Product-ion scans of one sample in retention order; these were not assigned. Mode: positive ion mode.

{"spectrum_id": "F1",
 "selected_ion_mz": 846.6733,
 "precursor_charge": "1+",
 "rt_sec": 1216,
 "data": [[846.680, 100], [661.613, 20], [666.640, 11], [184.073, 9], [684.650, 7], [282.279, 2], [648.630, 1], [387.290, 1], [265.252, 1], [649.649, 1]]}

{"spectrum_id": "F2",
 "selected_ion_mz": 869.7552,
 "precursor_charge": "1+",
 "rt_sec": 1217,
 "data": [[184.073, 100], [644.634, 39], [806.687, 36], [264.269, 27], [626.624, 16], [185.077, 11], [645.636, 9], [807.690, 8], [627.630, 3], [265.273, 3]]}

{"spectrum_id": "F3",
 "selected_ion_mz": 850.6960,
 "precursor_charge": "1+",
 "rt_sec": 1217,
 "data": [[264.269, 100], [184.073, 65], [832.684, 35], [626.623, 24], [644.634, 12], [628.639, 4], [470.329, 4], [265.272, 4], [278.285, 4], [70.932, 3]]}

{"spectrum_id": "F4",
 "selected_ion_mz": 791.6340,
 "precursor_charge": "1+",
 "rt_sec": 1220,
 "data": [[184.073, 100], [606.554, 27], [185.077, 19], [186.078, 6], [791.630, 5], [605.552, 3]]}

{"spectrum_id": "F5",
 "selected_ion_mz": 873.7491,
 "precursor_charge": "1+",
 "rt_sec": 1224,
 "data": [[630.618, 100], [184.073, 94], [648.629, 89], [810.682, 64], [264.268, 29], [185.077, 29], [186.078, 19], [618.618, 15], [649.632, 12], [631.621, 12]]}

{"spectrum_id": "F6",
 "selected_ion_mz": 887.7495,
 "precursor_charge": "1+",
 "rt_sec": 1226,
 "data": [[648.629, 100], [630.619, 99], [810.682, 63], [264.269, 35], [811.684, 21], [632.633, 21], [631.623, 20], [649.632, 20], [618.617, 14], [184.074, 5]]}

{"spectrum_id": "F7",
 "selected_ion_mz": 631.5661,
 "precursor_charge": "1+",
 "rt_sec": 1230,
 "data": [[264.269, 100], [265.272, 75], [385.386, 6], [384.384, 6], [287.236, 5], [247.241, 4], [248.245, 3], [135.116, 2]]}

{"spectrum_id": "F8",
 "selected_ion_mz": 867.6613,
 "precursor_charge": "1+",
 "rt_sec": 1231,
 "data": [[867.657, 100], [808.591, 27], [184.073, 25], [684.598, 17], [146.982, 14], [86.097, 8], [662.621, 5], [185.078, 2], [807.588, 2], [683.592, 1]]}

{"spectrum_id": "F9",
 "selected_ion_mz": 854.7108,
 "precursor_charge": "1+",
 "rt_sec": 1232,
 "data": [[656.634, 100], [184.073, 57], [674.644, 55], [290.284, 47], [264.268, 24], [836.694, 23], [630.618, 20], [644.634, 19], [658.649, 12], [384.384, 12]]}

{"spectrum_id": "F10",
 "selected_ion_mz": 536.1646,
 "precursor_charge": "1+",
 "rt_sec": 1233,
 "data": [[299.062, 100], [415.037, 34], [503.108, 26], [281.051, 17], [167.056, 13], [359.028, 12], [395.353, 11], [239.095, 9], [223.063, 6], [149.045, 5]]}

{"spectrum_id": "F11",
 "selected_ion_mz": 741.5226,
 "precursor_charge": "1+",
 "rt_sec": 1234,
 "data": [[282.279, 100], [283.283, 89], [362.277, 38], [361.273, 35], [70.982, 19], [70.978, 12], [723.870, 4], [544.231, 3], [342.323, 3], [357.408, 2]]}

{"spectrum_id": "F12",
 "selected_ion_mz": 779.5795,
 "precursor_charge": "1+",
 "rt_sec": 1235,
 "data": [[184.073, 100], [185.077, 31], [186.078, 21], [390.310, 19], [389.306, 15], [387.286, 6], [388.293, 5], [723.824, 5], [542.765, 4], [466.530, 4]]}

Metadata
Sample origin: Mus musculus
Instrument: Q Exactive
Study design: LC-MS/MS data from mouse whole brain lipid extracts and lipid standard mixes were acquired to support FDR-controlled metabolite annotation for imaging mass spectrometry. The runs differ mainly in collision energy and sample type (brain extract vs standard mix).
Extract: chloroform lipid extract, 3x diluted
Material: whole brain
Genotype: wild type
Dataset: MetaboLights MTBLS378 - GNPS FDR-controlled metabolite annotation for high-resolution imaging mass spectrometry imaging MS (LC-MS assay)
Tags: GNPS Metabolomics MetaboLights
